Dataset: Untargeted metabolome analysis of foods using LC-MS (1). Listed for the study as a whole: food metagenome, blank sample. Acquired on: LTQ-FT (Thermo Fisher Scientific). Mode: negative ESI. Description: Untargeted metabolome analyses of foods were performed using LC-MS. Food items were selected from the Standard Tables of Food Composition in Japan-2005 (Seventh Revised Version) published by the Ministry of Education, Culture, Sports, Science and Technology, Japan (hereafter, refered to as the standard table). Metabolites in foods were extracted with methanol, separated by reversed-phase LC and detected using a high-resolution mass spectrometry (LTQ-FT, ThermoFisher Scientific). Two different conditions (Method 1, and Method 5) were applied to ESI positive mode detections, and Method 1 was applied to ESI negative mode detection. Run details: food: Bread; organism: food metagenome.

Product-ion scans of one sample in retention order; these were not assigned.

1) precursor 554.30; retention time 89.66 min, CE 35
{505.42, 100}; {504.36, 43}

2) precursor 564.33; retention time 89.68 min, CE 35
{504.33, 100}

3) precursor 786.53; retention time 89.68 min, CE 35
{699.43, 100}; {419.28, 16}; {283.36, 7}; {417.36, 5}; {415.20, 4}; {437.34, 4}; {279.39, 3}; {281.40, 2}

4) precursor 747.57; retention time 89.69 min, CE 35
{687.61, 100}

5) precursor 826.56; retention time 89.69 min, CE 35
{766.43, 100}

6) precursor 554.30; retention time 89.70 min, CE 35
{504.35, 100}; {506.33, 16}; {505.43, 5}

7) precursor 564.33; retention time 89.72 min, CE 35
{504.36, 100}; {505.34, 7}

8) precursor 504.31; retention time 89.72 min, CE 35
{279.24, 100}; {224.11, 2}; {242.08, 2}

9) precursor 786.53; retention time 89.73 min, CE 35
{699.44, 100}; {419.38, 14}; {283.29, 7}; {417.29, 5}; {437.35, 5}; {415.36, 4}; {279.33, 3}; {281.43, 2}

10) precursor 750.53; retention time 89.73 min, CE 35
{690.50, 100}; {689.83, 50}

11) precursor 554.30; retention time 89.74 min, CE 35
{504.38, 100}

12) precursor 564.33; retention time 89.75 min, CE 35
{504.34, 100}; {505.32, 17}

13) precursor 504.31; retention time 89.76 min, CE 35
{279.25, 100}; {224.17, 2}

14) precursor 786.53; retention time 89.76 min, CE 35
{699.42, 100}; {419.33, 14}; {283.31, 6}; {417.31, 6}; {437.33, 4}; {415.33, 4}; {279.33, 3}

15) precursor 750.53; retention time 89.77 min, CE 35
{690.49, 100}; {689.76, 21}; {688.96, 3}

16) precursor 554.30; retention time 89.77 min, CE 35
{504.32, 100}

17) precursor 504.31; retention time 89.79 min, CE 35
{279.26, 100}; {242.12, 2}

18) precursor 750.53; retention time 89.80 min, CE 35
{690.49, 100}; {689.79, 45}

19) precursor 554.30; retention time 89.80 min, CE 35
{504.34, 100}

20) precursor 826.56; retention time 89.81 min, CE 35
{766.45, 100}

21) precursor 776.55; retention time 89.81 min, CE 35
{717.56, 100}; {716.62, 41}; {689.49, 4}

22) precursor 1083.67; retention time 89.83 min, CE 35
{1009.17, 100}; {995.64, 64}; {1023.10, 60}; {802.77, 52}; {653.63, 24}; {752.35, 15}

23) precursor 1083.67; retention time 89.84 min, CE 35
{984.69, 100}; {1066.12, 86}

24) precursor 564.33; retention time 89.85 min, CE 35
{506.38, 100}; {505.43, 69}; {504.56, 19}

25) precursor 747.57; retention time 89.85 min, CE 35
{688.69, 100}; {687.66, 17}; {661.50, 9}

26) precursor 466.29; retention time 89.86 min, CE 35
{255.28, 100}; {449.44, 3}; {210.09, 2}; {228.04, 2}

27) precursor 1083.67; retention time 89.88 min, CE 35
{504.31, 100}; {329.56, 63}; {1039.38, 55}; {783.40, 50}; {787.65, 34}

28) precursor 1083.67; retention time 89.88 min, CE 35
{782.38, 100}; {953.62, 49}; {504.72, 46}; {1040.56, 41}; {787.88, 30}

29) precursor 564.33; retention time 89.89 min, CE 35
{506.34, 100}; {505.34, 23}; {504.41, 13}

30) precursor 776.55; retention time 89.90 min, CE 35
{716.49, 100}; {715.89, 10}; {688.64, 4}; {717.23, 2}

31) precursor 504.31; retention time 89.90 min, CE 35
{279.29, 100}; {280.34, 35}; {224.18, 3}; {242.08, 2}

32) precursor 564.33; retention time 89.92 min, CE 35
{504.37, 100}

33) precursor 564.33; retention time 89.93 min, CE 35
{506.34, 100}; {505.41, 77}; {504.52, 17}

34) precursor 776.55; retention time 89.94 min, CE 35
{716.50, 100}; {715.89, 9}; {688.58, 5}; {504.52, 2}

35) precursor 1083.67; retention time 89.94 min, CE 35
{755.28, 100}; {910.73, 89}; {912.38, 81}; {884.38, 24}

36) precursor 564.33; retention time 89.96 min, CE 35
{504.38, 100}

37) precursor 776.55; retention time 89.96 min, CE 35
{716.46, 100}; {688.46, 3}

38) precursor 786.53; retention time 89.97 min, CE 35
{699.46, 100}; {700.50, 52}; {419.32, 14}; {283.30, 5}; {437.32, 4}; {420.37, 4}; {417.34, 4}; {415.20, 3}; {418.64, 3}; {279.34, 3}

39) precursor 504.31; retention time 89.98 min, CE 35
{279.32, 100}; {280.29, 63}; {224.11, 3}; {242.12, 2}

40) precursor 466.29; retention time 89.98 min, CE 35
{255.25, 100}; {269.30, 3}; {449.36, 3}

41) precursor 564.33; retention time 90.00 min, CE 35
{504.36, 100}

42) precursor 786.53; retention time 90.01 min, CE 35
{699.47, 100}; {700.49, 40}; {419.33, 15}; {283.35, 6}; {437.40, 4}; {417.29, 4}; {415.34, 4}; {420.31, 3}; {279.34, 3}

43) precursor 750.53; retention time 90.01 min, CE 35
{691.45, 100}; {690.50, 29}

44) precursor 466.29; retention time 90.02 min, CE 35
{255.26, 100}; {449.40, 3}; {269.34, 2}; {210.13, 2}

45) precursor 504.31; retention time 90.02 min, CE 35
{279.29, 100}; {280.26, 33}; {224.13, 3}; {242.16, 2}

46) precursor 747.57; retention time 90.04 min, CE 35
{687.63, 100}

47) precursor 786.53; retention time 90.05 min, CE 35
{699.45, 100}; {700.43, 96}; {419.33, 19}; {420.37, 10}; {283.34, 8}; {437.28, 6}; {417.38, 5}; {415.19, 4}; {279.31, 3}; {418.45, 3}; {284.34, 3}; {416.22, 2}

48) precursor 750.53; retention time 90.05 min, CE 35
{691.52, 100}; {690.74, 47}; {689.94, 6}; {227.26, 2}

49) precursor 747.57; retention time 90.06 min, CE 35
{688.64, 100}; {687.90, 16}

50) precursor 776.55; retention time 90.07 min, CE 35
{717.47, 100}; {716.41, 18}; {687.60, 2}

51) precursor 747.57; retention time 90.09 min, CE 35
{687.59, 100}

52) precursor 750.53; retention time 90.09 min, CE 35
{691.48, 100}; {690.43, 32}

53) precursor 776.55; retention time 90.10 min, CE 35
{717.58, 100}; {716.48, 15}

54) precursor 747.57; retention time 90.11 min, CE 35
{688.55, 100}; {661.34, 3}

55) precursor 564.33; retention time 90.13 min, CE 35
{504.37, 100}; {505.43, 5}

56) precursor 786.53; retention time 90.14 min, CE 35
{699.43, 100}; {419.31, 14}; {283.36, 6}; {417.27, 6}; {415.31, 4}; {437.37, 4}; {279.34, 2}

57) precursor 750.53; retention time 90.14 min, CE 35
{690.50, 100}; {689.79, 47}

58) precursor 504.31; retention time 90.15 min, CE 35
{279.24, 100}; {224.15, 2}; {242.12, 2}

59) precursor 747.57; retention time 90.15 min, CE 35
{687.55, 100}

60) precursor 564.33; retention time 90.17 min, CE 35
{504.38, 100}; {505.44, 5}

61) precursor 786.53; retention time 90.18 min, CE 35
{699.41, 100}; {419.28, 14}; {283.33, 6}; {417.42, 5}; {437.38, 4}; {415.26, 4}; {281.38, 2}; {279.28, 2}

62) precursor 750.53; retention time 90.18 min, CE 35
{690.46, 100}; {689.71, 37}

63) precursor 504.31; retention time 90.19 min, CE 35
{279.24, 100}; {224.13, 2}

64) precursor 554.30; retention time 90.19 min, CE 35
{504.33, 100}

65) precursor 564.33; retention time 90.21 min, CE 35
{504.32, 100}; {505.38, 8}

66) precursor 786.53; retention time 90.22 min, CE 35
{699.41, 100}; {419.30, 14}; {283.41, 6}; {417.39, 4}; {437.40, 4}; {415.31, 3}; {281.36, 2}; {279.33, 2}

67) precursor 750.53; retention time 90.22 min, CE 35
{690.51, 100}; {689.80, 40}; {689.04, 2}

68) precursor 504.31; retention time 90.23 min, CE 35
{279.27, 100}; {224.07, 3}

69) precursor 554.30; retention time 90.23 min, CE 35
{504.43, 100}

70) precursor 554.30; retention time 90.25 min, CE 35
{504.32, 100}

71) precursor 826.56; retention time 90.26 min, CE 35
{766.41, 100}

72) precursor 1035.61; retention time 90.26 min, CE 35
{839.81, 100}; {1017.16, 71}; {985.58, 49}; {776.02, 48}; {753.47, 13}

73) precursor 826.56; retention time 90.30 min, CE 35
{766.44, 100}; {739.44, 2}

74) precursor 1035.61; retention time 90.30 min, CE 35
{688.67, 100}; {687.86, 55}; {705.39, 19}
